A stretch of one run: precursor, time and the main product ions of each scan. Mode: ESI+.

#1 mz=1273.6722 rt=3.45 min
183.1292, 4
217.1169, 8
229.1367, 4
244.1505, 8
245.1137, 4
252.1206, 2
337.2141, 18
338.2167, 4
360.1840, 5
365.2109, 24
366.2155, 4
399.1954, 5
427.2505, 2
454.2977, 5
519.2214, 5
608.3765, 32
609.3768, 10
610.3400, 3
610.3798, 3
666.2913, 3
852.5004, 5
1273.6702, 100

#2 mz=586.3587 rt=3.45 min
70.0317, 22
86.0653, 24
110.0436, 6
120.0541, 19
129.0776, 12
136.0510, 8
183.1294, 62
184.1323, 8
197.1100, 5
211.1268, 66
212.1289, 10
217.1158, 18
229.1383, 24
245.1138, 14
263.1249, 100
264.1278, 19
306.2045, 5
324.2184, 10
342.2266, 7
358.2010, 5
376.2133, 8
586.3586, 8

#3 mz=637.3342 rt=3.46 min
70.0312, 37
86.0657, 42
110.0428, 20
120.0540, 75
129.0771, 40
136.0506, 100
155.0594, 28
156.0547, 18
159.0687, 21
183.1295, 55
211.1266, 32
217.1164, 71
229.1384, 62
244.1133, 26
244.1496, 34
245.1138, 35
263.1251, 77
326.1941, 20
337.2136, 37
365.2103, 36
376.1628, 37
608.3759, 62

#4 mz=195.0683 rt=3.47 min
69.0118, 2
83.0282, 6
109.0115, 6
110.0435, 27
111.0271, 2
123.0171, 14
138.0418, 100
139.0432, 4
154.0509, 5
195.0682, 28

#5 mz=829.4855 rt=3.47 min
70.0315, 15
183.1293, 62
211.1266, 82
217.1165, 38
229.1382, 19
231.1543, 30
233.1121, 13
242.0983, 36
245.1128, 17
324.2184, 41
361.1787, 48
389.1743, 24
441.3014, 100
442.3055, 25
458.2361, 14
486.2317, 24
571.3235, 18
599.3187, 38
685.4234, 13
712.4041, 29
713.4075, 13
829.4849, 50

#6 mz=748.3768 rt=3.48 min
70.0317, 8
86.0655, 7
116.0436, 7
136.0511, 4
155.0584, 3
183.1293, 7
184.1321, 3
211.1266, 8
212.1295, 4
233.1125, 100
234.1159, 14
261.1094, 44
262.1121, 7
279.1214, 9
372.1844, 9
376.1785, 24
377.1817, 5
441.2433, 3
442.3048, 3
469.2397, 13
470.2428, 4
604.3112, 4

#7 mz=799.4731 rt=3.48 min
70.0315, 24
86.0657, 21
183.1298, 70
211.1268, 100
212.0852, 55
217.1165, 43
229.1388, 40
231.1540, 29
233.1134, 20
245.1140, 20
263.1247, 35
324.2191, 40
326.1973, 19
331.1667, 49
360.1835, 82
427.2489, 93
428.2477, 24
441.3012, 81
456.2208, 21
569.3064, 38
682.3921, 34
799.4716, 27

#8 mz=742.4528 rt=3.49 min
127.0611, 21
155.0590, 50
183.1295, 83
211.1267, 100
212.1298, 12
217.1166, 12
231.1545, 33
245.1136, 14
284.1272, 27
302.1386, 23
324.2182, 42
370.2048, 12
371.2012, 17
399.1961, 28
441.3018, 81
442.3052, 22
484.2884, 26
512.2837, 27
597.3749, 17
625.3708, 29
626.3738, 13
742.4520, 32

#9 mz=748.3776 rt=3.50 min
70.0317, 10
86.0655, 9
116.0439, 8
120.0540, 4
136.0511, 5
155.0592, 6
183.1300, 12
184.1325, 5
211.1271, 13
212.1296, 6
229.1382, 6
233.1126, 100
234.1159, 14
261.1096, 42
262.1123, 6
279.1212, 9
372.1840, 9
376.1785, 23
377.1815, 4
442.3054, 4
469.2397, 12
604.3118, 4

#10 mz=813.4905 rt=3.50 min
183.1296, 69
211.1263, 88
217.1167, 48
226.1019, 48
229.1386, 13
231.1544, 25
245.1132, 21
324.2185, 44
345.1831, 44
373.1790, 22
441.2433, 15
441.3019, 100
442.2402, 16
442.3044, 25
470.2355, 21
555.3277, 19
583.3215, 40
584.3255, 13
668.4130, 12
696.4091, 34
697.4132, 14
813.4894, 60

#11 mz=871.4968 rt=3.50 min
183.1293, 64
211.1269, 73
217.1161, 26
229.1385, 15
231.1541, 24
266.1003, 25
284.1120, 18
324.2181, 38
385.1801, 24
403.1908, 26
413.1764, 23
431.1873, 15
441.3020, 100
442.3057, 23
510.2316, 14
528.2434, 17
595.3231, 15
623.3185, 20
641.3301, 29
754.4171, 28
755.4207, 13
871.4960, 64

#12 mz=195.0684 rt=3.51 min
69.0112, 2
83.0290, 7
109.0117, 5
110.0437, 28
111.0470, 2
123.0164, 15
138.0418, 100
139.0442, 6
154.0508, 3
195.0682, 24

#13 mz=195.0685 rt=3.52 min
83.0289, 7
109.0114, 5
110.0436, 23
111.0272, 2
123.0164, 16
138.0416, 100
139.0452, 4
154.0511, 4
195.0685, 28

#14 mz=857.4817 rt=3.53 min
86.0656, 26
120.0541, 29
129.0771, 29
183.1287, 71
211.1263, 100
217.1164, 39
229.1380, 46
231.1532, 30
245.1134, 18
270.0961, 30
324.2175, 47
360.1832, 21
389.1743, 34
417.1718, 34
441.3014, 100
442.3043, 29
486.2331, 22
514.2265, 24
599.3182, 22
627.3145, 45
740.3983, 30
857.4800, 49

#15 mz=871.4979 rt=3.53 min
70.0314, 30
86.0655, 25
120.0543, 25
155.0593, 20
183.1295, 78
211.1268, 100
217.1163, 60
229.1387, 82
231.1531, 25
245.1120, 22
266.0999, 21
324.2167, 47
342.2298, 21
360.1825, 22
385.1808, 27
403.1905, 26
413.1782, 20
441.3011, 98
442.3055, 21
528.2413, 20
641.3253, 27
871.4914, 59

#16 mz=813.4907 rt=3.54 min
70.0317, 23
86.0655, 22
120.0545, 27
169.1128, 23
183.1290, 100
197.1097, 28
211.1266, 86
217.1161, 29
226.1023, 22
229.1388, 61
245.1136, 20
263.1255, 30
295.1525, 25
324.2181, 29
342.2290, 41
345.1793, 22
360.1833, 59
441.3014, 56
442.2033, 21
491.2818, 47
560.3058, 24
631.3469, 27

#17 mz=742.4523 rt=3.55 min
70.0320, 14
86.0657, 15
120.0544, 15
127.0608, 18
155.0592, 49
183.1295, 82
211.1269, 100
217.1169, 18
229.1383, 33
231.1549, 27
245.1139, 14
284.1266, 22
302.1391, 22
324.2178, 31
399.1965, 20
441.3019, 60
442.3050, 18
484.2883, 20
512.2845, 21
597.3742, 11
625.3692, 21
742.4490, 22

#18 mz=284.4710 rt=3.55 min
70.0318, 14
110.0434, 100
111.0473, 7
112.0597, 8
118.0380, 6
120.0547, 7
130.0395, 9
138.0416, 7
146.0364, 24
152.0478, 8
156.0545, 45
162.0815, 10
166.0377, 6
169.0788, 10
185.0825, 7
188.0520, 9
207.1057, 14
211.1015, 54
217.0918, 8
228.1286, 17
235.1026, 34
253.1144, 11

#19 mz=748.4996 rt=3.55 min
70.0315, 8
86.0655, 6
120.0545, 7
129.0762, 6
169.1121, 11
183.1295, 31
197.1100, 19
211.1264, 28
229.1387, 100
230.1411, 13
308.1860, 6
310.2014, 12
407.2590, 11
409.2015, 16
421.2748, 9
439.2859, 20
440.2888, 6
492.3504, 9
494.2929, 5
520.3468, 15
521.3508, 6
748.4978, 30

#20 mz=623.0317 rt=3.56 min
86.0655, 6
120.0548, 8
129.0765, 6
183.1292, 5
229.1384, 7
269.9243, 5
289.9314, 7
331.9441, 13
351.9517, 10
353.9465, 5
373.9576, 5
393.9634, 24
413.9704, 15
415.9656, 13
455.9823, 20
457.9789, 6
475.9900, 24
477.9857, 37
540.0040, 100
541.0075, 11
558.0146, 34
623.0317, 91

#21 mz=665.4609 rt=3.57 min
70.0320, 13
86.0653, 11
120.0544, 6
129.0773, 7
136.0511, 4
183.1291, 52
184.1326, 6
199.1616, 12
211.1264, 50
212.1304, 6
227.1585, 16
229.1385, 100
230.1417, 14
245.1703, 5
324.2178, 20
325.2205, 5
326.1973, 4
342.2288, 27
343.2316, 5
439.2850, 15
440.2871, 5
665.4590, 8

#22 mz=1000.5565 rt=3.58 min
120.0541, 5
183.1292, 10
211.1263, 8
229.1386, 21
233.1120, 5
252.1206, 5
261.1100, 7
337.2139, 26
338.2177, 5
360.1845, 4
365.2097, 33
366.2136, 5
439.2849, 5
512.2850, 5
562.2620, 5
593.3643, 50
594.3682, 16
740.4369, 7
744.4089, 9
772.4050, 18
773.4107, 8
1000.5566, 100

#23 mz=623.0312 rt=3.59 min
86.0652, 5
120.0542, 6
129.0765, 5
183.1297, 5
229.1383, 4
289.9310, 7
329.9477, 4
331.9443, 12
351.9506, 8
353.9465, 5
393.9639, 22
395.9594, 5
413.9710, 14
415.9667, 13
455.9821, 20
457.9783, 6
475.9893, 22
477.9853, 35
540.0032, 100
541.0047, 9
558.0146, 31
623.0315, 85

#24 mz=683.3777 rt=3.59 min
70.0322, 26
86.0657, 28
110.0444, 18
120.0540, 46
129.0766, 27
136.0512, 17
169.1122, 26
183.1287, 58
197.1095, 22
211.1268, 45
217.1167, 36
229.1380, 49
245.1144, 36
254.1962, 24
263.1252, 42
308.1488, 15
314.1755, 29
342.1707, 18
360.1813, 44
376.2153, 30
473.2709, 100
474.2738, 35

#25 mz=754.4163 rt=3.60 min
70.0318, 14
86.0658, 9
120.0541, 10
183.1293, 100
184.1327, 11
211.1264, 48
217.1163, 18
229.1380, 24
245.1140, 7
245.1707, 7
266.0999, 44
267.1039, 6
342.2292, 48
343.2315, 10
360.1810, 6
385.1797, 50
386.1827, 11
413.1755, 36
414.1791, 10
510.2300, 12
595.3226, 9
623.3176, 7

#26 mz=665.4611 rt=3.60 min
70.0316, 13
86.0655, 13
120.0548, 9
129.0762, 9
136.0509, 6
183.1292, 84
184.1329, 12
211.1267, 100
212.1298, 11
227.1601, 6
229.1380, 42
230.1425, 5
245.1707, 15
306.2070, 7
324.2181, 21
326.1967, 14
342.2293, 75
343.2316, 14
421.2736, 8
439.2855, 11
455.3170, 7
665.4590, 27

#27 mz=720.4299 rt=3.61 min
70.0315, 24
86.0657, 13
120.0548, 17
129.0762, 15
147.0895, 9
183.1294, 37
211.1257, 20
217.1168, 28
226.1391, 13
229.1382, 95
230.1417, 13
244.1503, 100
245.1124, 18
245.1524, 12
263.1252, 23
327.1622, 9
360.1826, 35
379.1895, 33
488.2827, 34
489.2834, 11
717.4027, 27
718.4024, 16

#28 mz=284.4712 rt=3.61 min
70.0314, 15
110.0437, 100
111.0457, 6
112.0592, 7
115.0598, 5
129.0770, 5
138.0410, 6
152.0479, 7
156.0535, 46
157.0587, 7
162.0796, 9
166.0399, 7
169.0779, 8
185.0851, 10
207.1049, 7
211.1009, 49
212.1038, 6
217.0909, 9
228.1284, 16
235.1030, 27
236.1044, 5
253.1142, 6

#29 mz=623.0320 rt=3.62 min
70.0316, 4
110.0427, 4
120.0544, 6
229.1377, 5
289.9313, 8
291.9270, 5
331.9431, 13
351.9503, 10
353.9470, 5
373.9572, 4
393.9624, 24
395.9606, 5
413.9693, 16
415.9656, 13
455.9818, 20
457.9799, 6
475.9897, 23
477.9845, 37
540.0038, 100
541.0066, 9
558.0148, 34
623.0315, 91

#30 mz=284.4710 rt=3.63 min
70.0314, 14
110.0436, 100
111.0467, 6
112.0592, 9
115.0596, 7
120.0541, 6
141.0784, 5
152.0488, 7
153.9729, 5
156.0542, 43
162.0814, 9
166.0388, 7
169.0792, 7
171.9849, 12
185.0823, 9
207.1052, 8
211.1012, 48
212.1052, 6
217.0910, 7
228.1284, 17
235.1030, 30
253.1144, 9

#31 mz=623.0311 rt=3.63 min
120.0549, 6
125.9656, 5
229.1384, 5
269.9250, 5
289.9309, 7
290.9145, 6
331.9443, 13
351.9507, 9
353.9471, 5
373.9553, 4
393.9626, 21
395.9601, 4
413.9702, 16
415.9657, 12
455.9822, 20
457.9804, 7
475.9903, 21
477.9860, 37
540.0039, 100
541.0079, 9
558.0150, 33
623.0317, 95

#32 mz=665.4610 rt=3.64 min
70.0314, 14
86.0658, 23
110.0436, 11
120.0543, 14
129.0767, 16
136.0507, 11
183.1292, 86
184.1315, 11
211.1263, 100
212.1294, 14
229.1385, 29
244.1170, 6
245.1722, 14
306.2069, 6
324.2175, 18
326.1970, 9
342.2285, 68
343.2328, 15
421.2739, 7
435.2527, 6
455.3157, 5
665.4597, 25

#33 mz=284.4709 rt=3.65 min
70.0312, 13
84.0490, 6
110.0436, 100
111.0473, 5
112.0590, 7
115.0597, 7
120.0538, 6
152.0485, 7
156.0544, 49
166.0392, 7
169.0781, 7
171.9850, 9
185.0827, 10
207.1053, 8
211.1012, 48
212.1038, 8
217.0907, 7
228.1298, 13
235.1027, 30
236.1039, 8
238.1176, 7
253.1145, 8

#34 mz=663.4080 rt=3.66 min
70.0315, 9
183.1293, 21
184.1328, 2
197.1094, 2
211.1261, 6
229.1383, 100
230.1415, 14
239.1232, 6
322.1656, 28
323.1682, 6
342.2296, 3
407.2578, 4
435.2542, 4
439.2859, 4

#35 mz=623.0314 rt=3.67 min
183.1294, 5
229.1383, 7
269.9237, 5
287.9363, 5
289.9315, 7
331.9436, 11
333.9413, 5
351.9512, 10
353.9460, 5
373.9568, 4
393.9640, 23
413.9700, 14
415.9664, 13
455.9827, 22
457.9797, 6
475.9899, 19
477.9848, 36
509.2357, 5
540.0040, 100
541.0068, 9
558.0146, 31
623.0312, 86

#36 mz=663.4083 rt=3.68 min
70.0318, 11
183.1293, 20
184.1322, 2
197.1100, 3
211.1268, 4
225.1068, 2
229.1383, 100
230.1414, 14
239.1232, 7
322.1655, 27
323.1686, 6
407.2585, 3
435.2540, 3
439.2863, 3

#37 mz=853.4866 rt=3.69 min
183.1291, 100
184.1329, 12
211.1265, 43
217.1164, 11
229.1383, 16
231.1533, 10
266.1000, 39
324.2182, 22
385.1795, 75
386.1829, 16
413.1755, 83
414.1783, 19
441.3014, 42
442.3038, 10
482.2360, 10
510.2320, 34
511.2359, 9
595.3221, 43
596.3253, 16
623.3176, 42
624.3200, 18
736.4047, 9

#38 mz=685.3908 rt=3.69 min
70.0311, 2
86.0651, 2
110.0435, 1
120.0535, 3
129.0763, 2
136.0508, 2
183.1294, 3
211.1265, 2
217.1169, 1
229.1376, 8
244.1125, 1
263.1244, 1
348.1801, 2
429.2411, 3
457.2359, 1
461.2690, 3
475.2493, 4
476.2515, 1
572.3032, 29
573.3051, 9
574.3109, 2
685.3898, 100

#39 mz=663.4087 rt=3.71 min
70.0318, 16
86.0659, 3
110.0438, 3
120.0543, 3
129.0771, 5
136.0504, 4
183.1292, 24
184.1328, 3
197.1089, 3
211.1259, 6
225.1057, 2
229.1384, 100
230.1419, 14
239.1237, 8
244.1145, 3
322.1649, 25
323.1682, 6
342.2281, 2
407.2571, 3
435.2527, 2
439.2857, 2

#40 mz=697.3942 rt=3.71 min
70.0314, 17
86.0655, 19
110.0435, 5
116.0436, 12
120.0544, 7
129.0767, 7
183.1293, 100
184.1325, 12
211.1264, 61
212.1292, 8
229.1388, 18
326.1962, 24
327.1992, 5
344.1861, 5
356.1498, 9
372.1829, 18
373.1854, 5
376.2137, 5
441.2434, 11
469.2401, 31
470.2425, 10
554.3307, 5

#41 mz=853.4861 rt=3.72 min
70.0318, 15
183.1291, 100
184.1310, 12
211.1267, 65
217.1161, 29
229.1384, 41
231.1534, 18
245.1110, 15
266.1003, 21
302.1381, 13
324.2177, 36
385.1792, 32
387.2310, 17
413.1754, 40
415.2258, 12
441.3019, 72
442.3050, 16
510.2311, 19
595.3226, 18
623.3177, 26
625.3705, 22
738.4557, 13

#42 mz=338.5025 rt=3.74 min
70.0314, 20
83.0287, 6
84.0127, 8
84.0495, 22
86.0659, 8
110.0436, 100
111.0477, 8
120.0542, 21
129.0774, 26
130.0606, 18
147.0894, 24
193.0767, 10
217.1164, 12
226.1117, 7
226.1374, 10
231.1072, 11
240.1151, 6
244.1494, 38
245.1521, 8
249.1259, 6
266.1458, 14
313.1770, 8

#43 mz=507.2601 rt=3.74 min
70.0320, 83
84.0491, 39
86.0658, 42
104.0238, 24
110.0434, 80
116.0439, 100
120.0540, 66
127.0604, 24
129.0768, 92
136.0508, 57
169.1123, 36
170.0387, 43
175.0687, 31
183.1284, 47
211.1271, 27
217.1151, 34
226.1381, 81
227.0859, 40
229.1375, 43
231.1076, 40
266.1498, 23
281.1376, 57

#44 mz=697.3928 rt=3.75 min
70.0317, 47
84.0490, 17
86.0655, 52
110.0440, 25
120.0545, 53
129.0763, 44
136.0516, 27
155.0591, 23
183.1293, 100
184.1328, 18
211.1269, 69
217.1165, 22
226.1025, 21
229.1376, 71
244.1130, 21
254.1978, 18
263.1249, 61
322.1670, 17
326.1954, 20
360.1833, 16
372.1803, 15
469.2386, 22

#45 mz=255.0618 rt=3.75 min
70.0317, 4
83.0308, 3
84.0500, 11
95.0298, 3
98.9446, 3
110.0433, 25
116.9607, 3
120.0539, 7
128.0248, 3
129.0768, 3
130.0407, 4
154.0424, 19
155.0458, 5
156.0543, 5
181.0560, 100
182.0582, 18
183.0369, 3
209.0539, 45
210.0561, 5
227.0652, 69
228.0673, 10
255.0627, 3

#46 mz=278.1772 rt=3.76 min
91.0241, 45
105.0415, 50
115.0271, 16
117.0431, 61
129.0445, 25
141.0456, 9
155.0628, 38
178.0574, 31
179.0648, 35
191.0661, 100
192.0716, 28
193.0812, 15
203.0672, 36
204.0746, 33
205.0824, 51
206.0863, 8
217.0840, 14
218.0918, 64
219.0951, 12
233.1164, 59
234.1198, 11
278.1770, 24

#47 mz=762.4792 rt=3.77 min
70.0314, 10
86.0654, 6
120.0546, 2
129.0774, 2
183.1293, 50
184.1324, 6
211.1264, 14
212.1303, 3
229.1383, 100
230.1412, 13
296.2229, 2
324.1815, 11
342.2298, 2
393.2419, 8
421.2379, 33
422.2398, 9
439.2864, 14
440.2873, 4
506.3307, 10
507.3355, 3
534.3254, 10
535.3300, 3

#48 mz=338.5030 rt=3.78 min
70.0316, 19
84.0496, 31
110.0434, 100
112.0569, 7
120.0543, 34
129.0770, 34
130.0605, 14
142.0614, 8
147.0891, 26
155.0710, 7
156.0535, 13
193.0777, 33
217.1135, 13
226.1094, 10
226.1368, 11
231.1073, 11
240.1118, 9
244.1507, 53
245.1543, 7
248.1326, 9
266.1463, 13
313.1758, 8

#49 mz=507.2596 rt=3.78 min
70.0319, 64
84.0500, 49
86.0661, 49
104.0244, 25
110.0436, 95
115.0602, 28
116.0432, 97
120.0539, 82
129.0764, 100
130.0413, 25
136.0506, 69
156.0533, 23
169.1125, 46
175.0690, 30
183.1296, 40
211.1260, 27
217.1179, 33
226.1384, 74
227.0868, 46
229.1387, 73
231.1072, 46
278.1775, 40

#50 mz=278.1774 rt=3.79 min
91.0241, 51
105.0415, 55
115.0272, 17
117.0432, 64
129.0443, 24
141.0458, 10
155.0629, 37
178.0572, 33
179.0645, 37
190.0584, 8
191.0663, 100
192.0718, 30
193.0809, 16
203.0673, 38
204.0745, 37
205.0826, 54
217.0839, 16
218.0917, 65
219.0951, 13
233.1163, 54
234.1200, 11
278.1768, 22

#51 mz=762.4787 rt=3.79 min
70.0314, 12
86.0660, 7
120.0540, 5
129.0765, 6
136.0508, 3
183.1293, 52
184.1339, 5
211.1262, 15
229.1383, 100
230.1418, 12
244.1150, 4
296.2201, 3
324.1816, 11
325.1839, 3
393.2420, 6
421.2375, 33
422.2426, 7
439.2855, 14
506.3306, 9
507.3343, 3
534.3268, 10
535.3279, 4

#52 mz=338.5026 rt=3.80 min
70.0317, 37
84.0492, 30
110.0434, 100
111.0482, 9
120.0541, 32
129.0768, 38
130.0389, 9
130.0599, 18
136.0498, 8
142.0623, 33
147.0897, 26
156.0527, 10
217.1158, 20
226.1110, 12
226.1377, 14
231.1070, 9
244.1501, 57
245.1526, 10
248.1375, 8
254.1943, 13
266.1483, 18
313.1755, 9

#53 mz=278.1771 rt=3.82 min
91.0240, 51
105.0415, 55
115.0272, 19
117.0430, 65
129.0443, 27
141.0454, 11
155.0627, 40
178.0572, 34
179.0645, 39
191.0661, 100
192.0716, 31
193.0807, 16
203.0671, 41
204.0742, 36
205.0823, 55
206.0857, 11
217.0835, 15
218.0915, 68
219.0952, 12
233.1161, 56
234.1194, 11
278.1772, 22

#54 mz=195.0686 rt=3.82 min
83.0286, 7
109.0116, 4
110.0436, 26
123.0166, 15
138.0419, 100
139.0453, 5
154.0503, 3
195.0683, 27

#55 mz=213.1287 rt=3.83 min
70.0316, 26
81.0131, 4
83.0295, 15
84.0504, 4
86.0653, 7
93.0142, 17
95.0306, 12
98.0302, 10
110.0435, 100
111.0459, 5
114.0638, 8
130.0395, 10
138.1027, 19
152.0476, 8
154.0511, 19
156.0546, 17
162.0810, 9
183.1305, 5
200.0758, 7
207.1048, 4
211.0966, 5
211.1259, 8

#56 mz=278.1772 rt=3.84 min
91.0240, 45
105.0416, 48
115.0271, 16
117.0431, 61
129.0448, 21
141.0457, 10
155.0628, 36
178.0572, 31
179.0645, 34
191.0661, 100
192.0716, 25
193.0809, 15
203.0673, 37
204.0744, 34
205.0826, 47
206.0864, 8
217.0838, 15
218.0919, 64
219.0948, 12
233.1165, 56
234.1190, 10
278.1767, 21

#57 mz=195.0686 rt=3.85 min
83.0290, 6
109.0119, 4
110.0436, 25
123.0164, 14
130.0393, 4
138.0417, 100
139.0442, 5
154.0498, 3
195.0682, 30

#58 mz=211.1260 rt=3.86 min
70.0319, 55
82.0207, 12
82.0333, 8
83.0293, 19
86.0658, 14
93.0140, 20
95.0300, 14
98.0302, 41
110.0434, 100
112.0595, 7
114.0651, 11
123.0298, 16
124.0362, 10
125.0825, 8
130.0421, 9
138.1039, 36
153.0415, 12
154.0499, 58
156.0539, 15
183.1293, 11
207.1071, 7
211.1254, 39

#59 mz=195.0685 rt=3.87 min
69.0110, 3
70.0320, 2
83.0291, 7
98.0308, 2
109.0116, 4
110.0435, 27
123.0166, 17
124.0860, 2
130.0394, 3
138.0417, 100
139.0444, 4
154.0500, 3
195.0685, 26

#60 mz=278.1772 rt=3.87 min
91.0241, 43
105.0414, 51
115.0272, 20
117.0431, 58
129.0443, 24
141.0461, 10
155.0629, 38
178.0569, 29
179.0643, 34
191.0660, 100
192.0720, 28
193.0800, 17
203.0674, 35
204.0741, 38
205.0820, 54
206.0853, 10
217.0838, 15
218.0913, 70
219.0955, 13
233.1161, 65
234.1185, 9
278.1775, 15

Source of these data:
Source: Paenibacillus
MS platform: impact HD
Sample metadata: material: bacterial culture extract; time: 48 h; medium: Nutrient Broth
Project: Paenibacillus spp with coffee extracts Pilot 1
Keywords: Paenibacillus, Coffee
Accession: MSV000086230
